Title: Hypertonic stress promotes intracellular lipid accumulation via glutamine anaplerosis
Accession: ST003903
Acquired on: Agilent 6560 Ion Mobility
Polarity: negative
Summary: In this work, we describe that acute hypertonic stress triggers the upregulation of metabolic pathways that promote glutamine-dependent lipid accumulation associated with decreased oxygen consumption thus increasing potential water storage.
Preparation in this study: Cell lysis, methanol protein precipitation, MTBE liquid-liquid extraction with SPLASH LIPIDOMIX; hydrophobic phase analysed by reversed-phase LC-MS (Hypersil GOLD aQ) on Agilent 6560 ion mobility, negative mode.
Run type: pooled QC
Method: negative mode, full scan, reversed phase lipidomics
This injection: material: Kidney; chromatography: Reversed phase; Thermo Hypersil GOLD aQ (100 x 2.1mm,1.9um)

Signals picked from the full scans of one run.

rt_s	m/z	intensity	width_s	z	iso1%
672	677.603	1.4e4	9	-	-
672	722.636	1.4e4	8	-	-
672	539.466	1.4e4	11	-	-
672	129.055	1.3e4	8	-	-
672	529.300	1.3e4	8	-	-
672	667.539	1.3e4	8	-	-
672	259.118	1.3e4	11	-	-
672	517.298	1.3e4	8	-	-
672	561.323	1.3e4	8	-	-
672	649.608	1.2e4	9	-	-
672	439.378	1.2e4	8	-	-
672	345.155	1.2e4	9	-	-
672	825.662	1.2e4	6	-	-
672	667.585	1.2e4	10	-	-
672	201.077	1.1e4	5	-	-
672	881.693	1.1e4	7	-	-
672	287.116	1.1e4	11	-	-
672	623.339	1.1e4	6	-	-
672	733.387	1.1e4	5	-	-
672	429.247	1.1e4	8	-	-
672	754.623	1.1e4	4	-	-
672	628.318	1.1e4	7	-	-
672	299.222	1.1e4	9	-	-
672	610.548	1.0e4	9	-	-
672	515.319	9.1e3	7	-	-
673	231.087	2.5e4	12	-	-
673	737.619	2.1e4	11	-	-
673	691.587	1.8e4	11	-	-
673	679.618	1.6e4	10	-	-
673	787.523	1.3e4	17	-	-
673	750.630	1.0e4	6	-	-
673	824.667	9.8e3	7	-	-
674	144.992	2.3e4	56	-	-
675	734.484	1.6e4	15	1	52
675	918.547	1.5e4	8	1	75
676	129.019	1.4e4	6	-	-
676	775.046	8.4e3	4	-	-
676	911.057	8.1e3	63	-	-
678	664.419	1.1e4	8	-	-
678	692.450	7.9e3	5	-	-
679	515.020	1.2e4	52	-	-
679	589.030	9.8e3	61	-	-
679	599.032	9.2e3	5	-	-
679	694.430	8.1e3	6	-	-
680	371.011	9.9e3	14	-	-
681	813.537	2.0e4	10	1	43
681	192.991	1.3e4	50	-	-
681	236.999	1.1e4	10	-	-
681	663.034	9.8e3	67	-	-
681	567.026	9.5e3	67	-	-
681	571.027	9.4e3	69	-	-
681	162.982	8.7e3	21	-	-
681	782.544	7.9e3	4	-	-
682	660.460	1.8e4	18	1	45
682	685.528	1.6e4	10	1	51
682	259.001	1.3e4	50	-	-
682	242.989	1.3e4	41	-	-
682	236.997	1.3e4	63	-	-
682	487.020	1.2e4	67	-	-
682	194.989	1.2e4	52	-	-
682	529.024	1.2e4	65	-	-
682	463.017	1.2e4	64	-	-
682	1475.073	1.1e4	13	1	75
682	264.996	1.1e4	15	-	-
682	441.012	1.1e4	51	-	-
682	485.020	9.7e3	11	-	-
682	701.039	9.2e3	67	-	-
682	853.053	8.7e3	60	-	-
682	823.048	8.7e3	66	-	-
682	244.997	7.8e3	10	-	-
683	867.537	2.3e4	18	1	60
683	401.010	1.4e4	64	-	-
683	391.007	1.3e4	63	-	-
683	405.014	1.2e4	65	-	-
683	289.007	1.1e4	50	-	-
683	241.008	1.1e4	40	-	-
683	467.016	1.1e4	63	-	-
683	541.025	1.0e4	66	-	-
683	427.015	1.0e4	66	-	-
683	459.017	1.0e4	68	-	-
683	389.010	1.0e4	66	-	-
683	493.021	9.8e3	64	-	-
683	407.009	9.8e3	37	-	-
683	705.040	9.7e3	64	-	-
683	795.046	8.7e3	63	-	-
683	261.000	8.4e3	17	-	-
684	269.002	1.5e4	20	-	-
684	561.027	1.1e4	67	-	-
684	563.025	1.1e4	67	-	-
684	337.005	1.0e4	34	-	-
684	599.028	1.0e4	59	-	-
684	315.006	9.8e3	49	-	-
684	279.003	8.4e3	48	-	-
684	1449.067	8.4e3	10	-	-
685	204.991	1.4e4	63	-	-
685	291.005	1.4e4	53	-	-
685	351.007	1.3e4	56	-	-
685	373.010	1.3e4	65	-	-
685	363.008	1.3e4	42	-	-
685	369.005	1.3e4	54	-	-
